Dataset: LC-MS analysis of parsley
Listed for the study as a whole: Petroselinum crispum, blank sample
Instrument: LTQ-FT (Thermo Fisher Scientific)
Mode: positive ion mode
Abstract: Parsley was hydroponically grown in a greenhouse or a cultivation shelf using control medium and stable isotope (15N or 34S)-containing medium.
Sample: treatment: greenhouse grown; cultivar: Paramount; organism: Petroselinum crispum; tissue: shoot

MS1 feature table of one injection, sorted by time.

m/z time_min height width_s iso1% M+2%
558.239 36.07 6.9e4 18 - -
361.149 36.07 4.4e4 37 - -
379.160 36.07 4.0e4 22 - -
484.179 36.07 3.5e4 22 - -
433.170 36.07 2.9e4 19 - -
478.223 36.07 2.8e4 36 - -
406.171 36.15 2.2e4 19 - -
369.163 36.15 2.0e4 16 - -
440.148 36.20 1.6e5 19 20 -
365.137 36.20 5.8e4 25 - -
450.196 36.20 5.0e4 37 - -
362.123 36.20 4.9e4 15 - -
446.259 36.20 4.6e4 12 - -
365.184 36.20 1.8e4 34 - -
359.133 36.20 1.7e4 19 - -
476.177 36.27 1.8e5 20 23 -
434.202 36.27 1.5e5 20 22 -
524.233 36.27 7.8e4 52 - -
456.243 36.27 6.2e4 16 - -
803.223 36.27 5.4e4 16 - -
382.207 36.27 5.2e4 18 - -
484.241 36.27 3.6e4 42 - -
713.153 36.27 3.0e4 18 - -
483.246 36.27 2.3e4 18 - -
426.235 36.27 2.1e4 18 - -
479.210 36.27 1.8e4 18 - -
321.082 36.27 1.5e4 28 - -
399.165 36.32 1.6e5 23 25 -
396.186 36.32 3.5e4 33 - -
500.270 36.32 3.4e4 33 - -
722.329 36.32 2.5e4 15 - -
401.238 36.37 8.8e4 14 - -
446.295 36.37 4.9e4 14 - -
440.215 36.37 3.8e4 21 - -
405.211 36.37 2.1e4 21 - -
692.334 36.41 2.1e5 14 31 -
481.225 36.41 1.8e5 17 27 -
295.102 36.41 9.8e4 17 - -
304.139 36.41 3.9e4 21 - -
419.133 36.41 3.3e4 21 - -
457.110 36.41 2.7e4 29 - -
145.049 36.41 1.3e4 60 - -
619.343 36.46 1.3e5 18 - -
577.307 36.46 1.2e5 16 - -
541.275 36.46 1.2e5 18 - -
622.364 36.46 7.1e4 18 - -
882.417 36.46 5.2e4 14 - -
381.176 36.46 5.1e4 26 - -
295.139 36.46 3.6e4 14 - -
507.209 36.46 3.6e4 35 - -
644.311 36.46 3.5e4 26 - -
465.230 36.46 3.0e4 21 - -
496.238 36.50 1.2e5 30 - -
615.265 36.50 7.0e4 18 - -
503.252 36.50 4.2e4 23 - -
474.191 36.50 4.1e4 16 - -
161.107 36.50 3.9e4 23 - -
455.238 36.50 3.6e4 18 - -
415.158 36.50 1.6e4 26 - -
392.284 36.50 1.3e4 28 - -
365.157 36.56 1.6e5 22 - -
487.300 36.56 5.4e4 13 - -
506.187 36.56 5.0e4 65 - -
356.191 36.56 4.8e4 15 - -
353.217 36.56 2.5e4 31 - -
339.165 36.56 2.1e4 13 - -
432.150 36.56 2.0e4 16 - -
349.184 36.63 5.7e4 22 - -
540.228 36.63 4.2e4 21 - -
380.190 36.63 2.2e4 26 - -
523.202 36.70 1.2e5 21 - -
476.176 36.70 1.1e5 26 - -
471.244 36.70 5.6e4 17 - -
471.150 36.70 2.0e4 45 - -
804.330 36.78 1.5e5 14 - -
802.276 36.78 7.1e4 17 - -
389.217 36.78 5.9e4 18 - -
240.144 36.78 4.3e4 24 - -
491.213 36.78 3.4e4 18 - -
459.149 36.78 2.1e4 22 - -
418.228 36.86 1.1e5 24 - -
526.252 36.86 9.6e4 29 - -
724.302 36.86 8.0e4 28 - -
521.260 36.86 6.6e4 15 - -
279.137 36.86 6.6e4 17 - -
852.347 36.86 4.6e4 20 - -
541.228 36.93 1.8e5 20 - -
483.225 36.93 1.2e5 15 - -
432.244 36.93 6.7e4 19 - -
815.263 36.93 5.9e4 19 - -
165.055 36.93 5.6e4 19 - -
533.280 36.93 4.3e4 14 - -
509.222 36.93 3.9e4 32 - -
349.089 36.93 3.7e4 27 - -
444.208 36.93 3.2e4 24 - -
400.219 36.93 2.5e4 19 - -
388.160 36.93 1.8e4 32 - -
386.144 36.99 2.2e5 27 21 -
327.107 36.99 1.7e5 27 14 -
491.154 36.99 1.6e5 19 23 -
